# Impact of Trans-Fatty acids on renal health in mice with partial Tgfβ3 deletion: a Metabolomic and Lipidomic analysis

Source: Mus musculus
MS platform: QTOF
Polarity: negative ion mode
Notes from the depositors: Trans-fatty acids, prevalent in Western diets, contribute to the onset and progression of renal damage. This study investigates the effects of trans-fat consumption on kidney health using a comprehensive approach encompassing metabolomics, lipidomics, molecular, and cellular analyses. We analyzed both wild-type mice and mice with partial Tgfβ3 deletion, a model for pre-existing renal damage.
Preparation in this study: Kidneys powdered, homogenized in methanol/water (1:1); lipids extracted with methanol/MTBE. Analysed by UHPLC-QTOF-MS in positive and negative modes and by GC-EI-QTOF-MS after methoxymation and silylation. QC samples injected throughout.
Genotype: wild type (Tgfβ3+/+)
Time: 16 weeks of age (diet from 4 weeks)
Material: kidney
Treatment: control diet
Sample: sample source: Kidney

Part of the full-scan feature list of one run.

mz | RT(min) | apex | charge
296.993 | 0.21 | 1.1e3 | -
152.994 | 0.28 | 1.0e3 | -
235.926 | 0.51 | 2.1e3 | -
253.920 | 0.58 | 1.4e3 | -
292.981 | 0.61 | 1.1e3 | -
218.869 | 0.63 | 3.9e3 | -
263.866 | 0.63 | 3.4e3 | -
174.878 | 0.63 | 3.4e3 | -
100.953 | 0.63 | 3.2e3 | -
408.789 | 0.63 | 3.0e3 | -
335.863 | 0.63 | 3.0e3 | -
453.788 | 0.63 | 2.8e3 | -
144.943 | 0.63 | 2.6e3 | -
288.936 | 0.63 | 2.4e3 | -
70.999 | 0.63 | 2.1e3 | -
236.951 | 0.63 | 1.9e3 | -
275.906 | 0.63 | 1.8e3 | -
421.838 | 0.63 | 1.6e3 | -
322.884 | 0.63 | 1.5e3 | -
340.853 | 0.63 | 1.4e3 | -
215.865 | 0.63 | 1.3e3 | -
176.951 | 0.63 | 1.2e3 | -
104.929 | 0.64 | 2.4e3 | -
444.021 | 0.64 | 1.5e3 | -
207.976 | 0.64 | 1.2e3 | -
226.967 | 0.66 | 3.6e3 | -
189.932 | 0.66 | 3.0e3 | -
294.954 | 0.66 | 2.1e3 | -
242.944 | 0.68 | 1.5e3 | -
186.934 | 0.68 | 1.3e3 | -
108.045 | 0.69 | 3.4e3 | -
88.040 | 0.69 | 3.3e3 | -
378.082 | 0.69 | 2.6e3 | -
327.970 | 0.69 | 1.2e3 | -
131.046 | 0.71 | 4.3e3 | -
428.059 | 0.71 | 3.4e3 | -
356.100 | 0.71 | 3.4e3 | -
275.108 | 0.71 | 2.6e3 | -
383.114 | 0.71 | 2.5e3 | -
154.012 | 0.71 | 2.3e3 | -
382.053 | 0.71 | 1.5e3 | -
104.954 | 0.71 | 1.4e3 | -
283.072 | 0.73 | 4.4e3 | -
414.070 | 0.73 | 4.4e3 | -
178.018 | 0.73 | 4.2e3 | -
382.102 | 0.73 | 4.2e3 | -
126.936 | 0.73 | 3.9e3 | -
183.964 | 0.73 | 3.7e3 | -
101.024 | 0.73 | 3.6e3 | -
340.033 | 0.73 | 3.5e3 | -
200.056 | 0.73 | 3.5e3 | -
59.014 | 0.73 | 3.4e3 | -
92.926 | 0.73 | 3.4e3 | -
325.108 | 0.73 | 3.4e3 | -
161.045 | 0.73 | 3.4e3 | -
282.084 | 0.73 | 3.3e3 | -
94.981 | 0.73 | 3.3e3 | -
589.214 | 0.73 | 3.2e3 | -
133.015 | 0.73 | 3.2e3 | -
128.933 | 0.73 | 3.0e3 | -
106.981 | 0.73 | 2.8e3 | -
71.014 | 0.73 | 2.4e3 | -
117.019 | 0.73 | 2.4e3 | -
281.035 | 0.73 | 2.4e3 | -
430.046 | 0.73 | 2.3e3 | -
140.011 | 0.73 | 2.3e3 | -
140.035 | 0.73 | 2.2e3 | -
94.924 | 0.73 | 2.2e3 | -
327.030 | 0.73 | 1.9e3 | -
338.107 | 0.73 | 1.8e3 | -
387.118 | 0.73 | 1.6e3 | -
503.164 | 0.73 | 1.3e3 | -
330.097 | 0.73 | 1.2e3 | -
233.983 | 0.73 | 1.0e3 | -
148.909 | 0.74 | 4.4e3 | -
146.082 | 0.74 | 4.3e3 | -
411.108 | 0.74 | 4.1e3 | -
507.068 | 0.74 | 3.8e3 | -
99.009 | 0.74 | 3.7e3 | -
485.086 | 0.74 | 3.5e3 | -
418.029 | 0.74 | 3.4e3 | -
277.073 | 0.74 | 3.4e3 | -
128.878 | 0.74 | 3.3e3 | -
247.062 | 0.74 | 3.3e3 | -
109.029 | 0.74 | 3.1e3 | -
217.930 | 0.74 | 2.9e3 | -
189.057 | 0.74 | 2.9e3 | -
245.043 | 0.74 | 2.9e3 | -
208.984 | 0.74 | 2.8e3 | -
115.003 | 0.74 | 2.7e3 | -
279.089 | 0.74 | 2.7e3 | -
245.012 | 0.74 | 2.6e3 | -
420.030 | 0.74 | 2.3e3 | -
97.030 | 0.74 | 2.1e3 | -
347.992 | 0.74 | 2.0e3 | -
301.929 | 0.74 | 1.8e3 | -
523.043 | 0.74 | 1.8e3 | -
324.092 | 0.74 | 1.7e3 | -
344.076 | 0.74 | 1.7e3 | -
129.019 | 0.74 | 1.6e3 | -
363.924 | 0.74 | 1.5e3 | -
308.098 | 0.74 | 1.5e3 | -
354.057 | 0.74 | 1.4e3 | -
95.014 | 0.74 | 1.4e3 | -
475.085 | 0.74 | 1.4e3 | -
123.044 | 0.74 | 1.4e3 | -
322.115 | 0.74 | 1.3e3 | -
150.042 | 0.74 | 1.2e3 | -
294.039 | 0.74 | 1.2e3 | -
244.977 | 0.74 | 1.2e3 | -
411.999 | 0.74 | 1.1e3 | -
1019.953 | 0.74 | 1.1e3 | -
166.832 | 0.76 | 4.4e3 | -
159.842 | 0.76 | 4.3e3 | -
161.841 | 0.76 | 3.8e3 | -
172.991 | 0.76 | 3.2e3 | -
170.869 | 0.76 | 2.9e3 | -
217.052 | 0.76 | 2.8e3 | -
142.876 | 0.76 | 2.7e3 | -
242.981 | 0.76 | 2.6e3 | -
196.887 | 0.76 | 2.5e3 | -
212.001 | 0.76 | 2.4e3 | -
138.056 | 0.76 | 2.4e3 | -
241.011 | 0.76 | 2.4e3 | -
123.880 | 0.76 | 2.4e3 | -
168.872 | 0.76 | 2.2e3 | -
166.865 | 0.76 | 2.2e3 | -
276.914 | 0.76 | 2.1e3 | -
153.055 | 0.76 | 1.6e3 | -
219.928 | 0.76 | 1.6e3 | -
261.077 | 0.76 | 1.6e3 | -
183.066 | 0.76 | 1.5e3 | -
224.928 | 0.76 | 1.3e3 | -
165.055 | 0.76 | 1.3e3 | -
99.045 | 0.76 | 1.2e3 | -
139.040 | 0.76 | 1.1e3 | -
114.025 | 0.78 | 3.9e3 | -
442.126 | 0.78 | 3.1e3 | -
239.092 | 0.78 | 2.9e3 | -
346.126 | 0.78 | 2.8e3 | -
122.876 | 0.78 | 2.8e3 | -
376.067 | 0.78 | 2.8e3 | -
180.917 | 0.78 | 2.4e3 | -
201.040 | 0.78 | 2.3e3 | -
146.983 | 0.78 | 2.3e3 | -
292.072 | 0.78 | 2.2e3 | -
297.035 | 0.78 | 2.0e3 | -
118.900 | 0.78 | 2.0e3 | -
158.891 | 0.78 | 1.9e3 | -
205.051 | 0.78 | 1.8e3 | -
126.904 | 0.78 | 1.7e3 | -
173.081 | 0.78 | 1.5e3 | -
253.073 | 0.78 | 1.5e3 | -
171.946 | 0.78 | 1.3e3 | -
137.061 | 0.78 | 1.3e3 | -
207.009 | 0.78 | 1.3e3 | -
127.040 | 0.78 | 1.2e3 | -
125.060 | 0.78 | 1.0e3 | -
237.077 | 0.79 | 2.3e3 | -
157.012 | 0.79 | 1.9e3 | -
125.097 | 0.79 | 1.8e3 | -
794.949 | 0.79 | 1.6e3 | -
221.081 | 0.79 | 1.6e3 | -
730.955 | 0.79 | 1.6e3 | -
178.051 | 0.79 | 1.2e3 | -
149.060 | 0.79 | 1.1e3 | -
107.049 | 0.79 | 1.1e3 | -
207.067 | 0.79 | 1.0e3 | -
144.959 | 0.81 | 4.0e3 | -
171.102 | 0.81 | 3.3e3 | -
187.098 | 0.81 | 3.2e3 | -
134.865 | 0.81 | 2.5e3 | -
241.074 | 0.81 | 2.0e3 | -
225.020 | 0.81 | 2.0e3 | -
228.987 | 0.81 | 1.9e3 | -
253.009 | 0.81 | 1.8e3 | -
188.949 | 0.81 | 1.8e3 | -
588.258 | 0.81 | 1.7e3 | -
564.257 | 0.81 | 1.4e3 | -
284.948 | 0.81 | 1.3e3 | -
209.083 | 0.81 | 1.3e3 | -
219.008 | 0.81 | 1.3e3 | -
295.119 | 0.81 | 1.3e3 | -
562.239 | 0.81 | 1.1e3 | -
279.124 | 0.83 | 3.8e3 | -
230.986 | 0.83 | 3.6e3 | -
780.950 | 0.83 | 2.7e3 | -
225.113 | 0.83 | 2.5e3 | -
546.247 | 0.83 | 2.5e3 | 1
204.993 | 0.83 | 2.1e3 | -
572.263 | 0.83 | 2.1e3 | 1
409.999 | 0.83 | 2.0e3 | -
171.007 | 0.83 | 1.9e3 | -
106.899 | 0.83 | 1.7e3 | -
574.280 | 0.83 | 1.5e3 | -
148.983 | 0.83 | 1.4e3 | -
238.944 | 0.83 | 1.3e3 | -
136.863 | 0.83 | 1.1e3 | -
487.254 | 0.83 | 1.0e3 | -
223.097 | 0.83 | 1.0e3 | -
150.981 | 0.84 | 4.0e3 | -
548.262 | 0.84 | 2.9e3 | -
281.140 | 0.84 | 2.8e3 | -
132.868 | 0.84 | 2.3e3 | -
130.992 | 0.84 | 2.1e3 | -
106.991 | 0.84 | 1.6e3 | -
263.129 | 0.84 | 1.5e3 | -
516.236 | 0.84 | 1.4e3 | -
237.113 | 0.84 | 1.3e3 | -
570.247 | 0.84 | 1.3e3 | -
636.315 | 0.84 | 1.1e3 | -
327.183 | 0.84 | 1.0e3 | -
255.093 | 0.86 | 4.0e3 | 1
280.983 | 0.86 | 3.4e3 | -
132.990 | 0.86 | 1.7e3 | -
175.983 | 0.86 | 1.6e3 | -
367.213 | 0.86 | 1.4e3 | -
443.228 | 0.86 | 1.4e3 | -
473.280 | 0.86 | 1.3e3 | -
222.984 | 0.86 | 1.3e3 | -
254.986 | 0.86 | 1.2e3 | -
137.024 | 0.86 | 1.2e3 | -
256.934 | 0.86 | 1.1e3 | -
208.929 | 0.86 | 1.0e3 | -
409.108 | 0.88 | 4.0e3 | 1
152.979 | 0.88 | 3.8e3 | -
299.083 | 0.88 | 3.0e3 | -
317.083 | 0.88 | 2.3e3 | -
197.061 | 0.88 | 2.2e3 | -
391.212 | 0.88 | 1.9e3 | -
197.119 | 0.88 | 1.6e3 | -
215.053 | 0.88 | 1.6e3 | -
388.083 | 0.88 | 1.4e3 | -
492.238 | 0.88 | 1.3e3 | -
514.284 | 0.88 | 1.0e3 | -
196.969 | 0.88 | 1.0e3 | -
227.129 | 0.88 | 1.0e3 | -
251.096 | 0.89 | 3.4e3 | -
596.320 | 0.89 | 2.6e3 | 1
329.234 | 0.89 | 2.5e3 | -
417.073 | 0.89 | 2.3e3 | -
166.994 | 0.89 | 2.3e3 | -
333.078 | 0.89 | 2.1e3 | -
164.998 | 0.89 | 1.3e3 | -
508.269 | 0.89 | 1.3e3 | -
169.087 | 0.89 | 1.2e3 | -
471.260 | 0.89 | 1.2e3 | -
588.290 | 0.89 | 1.1e3 | -
202.931 | 0.89 | 1.0e3 | -
557.272 | 0.89 | 1.0e3 | -
303.944 | 0.91 | 4.3e3 | -
399.921 | 0.91 | 4.1e3 | -
136.910 | 0.91 | 4.0e3 | -
260.976 | 0.91 | 3.8e3 | -
227.928 | 0.91 | 3.7e3 | -
184.949 | 0.91 | 3.2e3 | -
272.926 | 0.91 | 3.1e3 | -
401.919 | 0.91 | 3.0e3 | -
183.939 | 0.91 | 2.8e3 | -
108.989 | 0.91 | 2.8e3 | -
317.925 | 0.91 | 2.7e3 | -
228.936 | 0.91 | 2.5e3 | -
274.991 | 0.91 | 2.2e3 | -
218.981 | 0.91 | 2.0e3 | -
258.946 | 0.91 | 1.9e3 | -
331.977 | 0.91 | 1.8e3 | -
123.005 | 0.91 | 1.7e3 | -
335.916 | 0.91 | 1.5e3 | -
305.942 | 0.91 | 1.5e3 | -
274.924 | 0.91 | 1.4e3 | -
174.992 | 0.91 | 1.3e3 | -
219.897 | 0.91 | 1.3e3 | -
138.907 | 0.91 | 1.2e3 | -
319.926 | 0.91 | 1.2e3 | -
539.998 | 0.91 | 1.2e3 | -
391.891 | 0.91 | 1.1e3 | -
309.924 | 0.91 | 1.1e3 | -
229.927 | 0.91 | 1.1e3 | -
465.980 | 0.93 | 4.2e3 | 1
330.980 | 0.93 | 2.9e3 | -
217.899 | 0.93 | 2.0e3 | -
391.961 | 0.93 | 2.0e3 | -
290.968 | 0.93 | 1.9e3 | -
236.971 | 0.93 | 1.8e3 | -
214.957 | 0.93 | 1.5e3 | -
594.304 | 0.93 | 1.3e3 | -
153.092 | 0.93 | 1.2e3 | -
182.897 | 0.93 | 1.2e3 | -
393.957 | 0.93 | 1.1e3 | -
280.062 | 0.94 | 3.6e3 | -
556.268 | 0.94 | 3.0e3 | -
380.977 | 0.94 | 2.7e3 | -
207.979 | 0.94 | 1.2e3 | -
154.975 | 0.96 | 3.9e3 | -
239.061 | 0.96 | 3.3e3 | -
235.926 | 0.96 | 1.9e3 | -
255.104 | 0.96 | 1.7e3 | -
229.011 | 0.96 | 1.4e3 | -
532.268 | 0.98 | 2.6e3 | -
431.265 | 0.99 | 2.8e3 | 1
349.202 | 0.99 | 2.3e3 | -
164.929 | 0.99 | 1.4e3 | -
644.321 | 0.99 | 1.1e3 | -
285.039 | 0.99 | 1.0e3 | -
351.218 | 1.01 | 2.4e3 | 1
166.920 | 1.01 | 2.0e3 | -
429.247 | 1.01 | 1.2e3 | -
186.935 | 1.01 | 1.1e3 | -
484.176 | 1.01 | 1.1e3 | -
343.249 | 1.03 | 3.7e3 | 1
459.204 | 1.03 | 2.2e3 | -
529.167 | 1.03 | 2.1e3 | 1
503.166 | 1.03 | 1.6e3 | -
353.231 | 1.03 | 1.4e3 | -
626.106 | 1.03 | 1.3e3 | 1
221.155 | 1.04 | 1.2e3 | -
252.997 | 1.06 | 3.9e3 | 1
347.093 | 1.08 | 2.7e3 | 1
375.217 | 1.08 | 1.0e3 | -
430.975 | 1.09 | 2.0e3 | -
290.091 | 1.09 | 2.0e3 | -
538.259 | 1.11 | 1.2e3 | -
221.972 | 1.13 | 1.3e3 | -
479.265 | 1.13 | 1.1e3 | -
346.056 | 1.13 | 1.0e3 | -
152.902 | 1.14 | 2.2e3 | -
480.970 | 1.14 | 2.0e3 | -
367.249 | 1.14 | 1.4e3 | -
580.324 | 1.14 | 1.3e3 | 1
578.310 | 1.14 | 1.1e3 | -
620.320 | 1.16 | 1.2e3 | -
249.151 | 1.16 | 1.1e3 | -
540.273 | 1.18 | 2.4e3 | 1
336.860 | 1.18 | 1.1e3 | -
283.137 | 1.19 | 3.5e3 | 1
397.905 | 1.19 | 2.8e3 | -
399.903 | 1.19 | 1.8e3 | -
516.273 | 1.19 | 1.7e3 | 1
256.977 | 1.19 | 1.6e3 | -
256.012 | 1.19 | 1.4e3 | -
387.287 | 1.19 | 1.3e3 | -
456.146 | 1.19 | 1.2e3 | -
225.917 | 1.19 | 1.1e3 | -
151.897 | 1.23 | 2.2e3 | -
628.326 | 1.23 | 1.2e3 | 1
303.030 | 1.28 | 1.3e3 | -
530.967 | 1.29 | 1.3e3 | -
180.918 | 1.31 | 1.4e3 | -
455.265 | 1.31 | 1.1e3 | -
279.197 | 1.31 | 1.0e3 | -
359.223 | 1.33 | 2.6e3 | 1
337.205 | 1.34 | 1.3e3 | -
307.159 | 1.36 | 1.2e3 | -
236.950 | 1.36 | 1.1e3 | -
336.226 | 1.36 | 1.1e3 | -
269.213 | 1.36 | 1.1e3 | -
417.229 | 1.38 | 3.9e3 | 1
385.224 | 1.38 | 2.4e3 | -
333.136 | 1.39 | 2.4e3 | -
411.079 | 1.39 | 1.0e3 | -
1186.151 | 1.41 | 1.7e3 | 1
337.238 | 1.41 | 1.1e3 | -
350.127 | 1.41 | 1.1e3 | -
331.028 | 1.43 | 1.6e3 | -
315.254 | 1.44 | 1.2e3 | -
283.009 | 1.46 | 1.3e3 | -
580.964 | 1.46 | 1.3e3 | -
235.926 | 1.48 | 2.0e3 | -
330.031 | 1.51 | 2.6e3 | -
477.067 | 1.51 | 1.4e3 | -
279.233 | 1.54 | 1.9e3 | -
303.233 | 1.54 | 1.3e3 | -
259.023 | 1.54 | 1.3e3 | -
323.169 | 1.58 | 2.0e3 | 1
181.064 | 1.58 | 1.8e3 | -
917.519 | 1.59 | 2.3e3 | 1
248.081 | 1.61 | 2.5e3 | 2
271.228 | 1.61 | 1.4e3 | -
341.211 | 1.61 | 1.1e3 | -
329.958 | 1.61 | 1.1e3 | -
664.065 | 1.63 | 3.9e3 | 1
279.164 | 1.63 | 2.2e3 | -
317.213 | 1.64 | 1.8e3 | -
485.140 | 1.64 | 1.7e3 | -
104.929 | 1.64 | 1.0e3 | -
184.004 | 1.66 | 1.3e3 | -
277.185 | 1.68 | 3.2e3 | 1
403.049 | 1.68 | 2.4e3 | -
257.008 | 1.68 | 1.1e3 | -
590.263 | 1.68 | 1.0e3 | -
444.334 | 1.69 | 1.4e3 | -
492.354 | 1.69 | 1.3e3 | -
144.103 | 1.69 | 1.1e3 | -
150.915 | 1.73 | 1.3e3 | -
485.279 | 1.74 | 3.0e3 | 1
183.012 | 1.74 | 2.9e3 | -
379.156 | 1.74 | 1.8e3 | -
197.028 | 1.74 | 1.8e3 | -
262.859 | 1.74 | 1.3e3 | -
119.009 | 1.74 | 1.2e3 | -
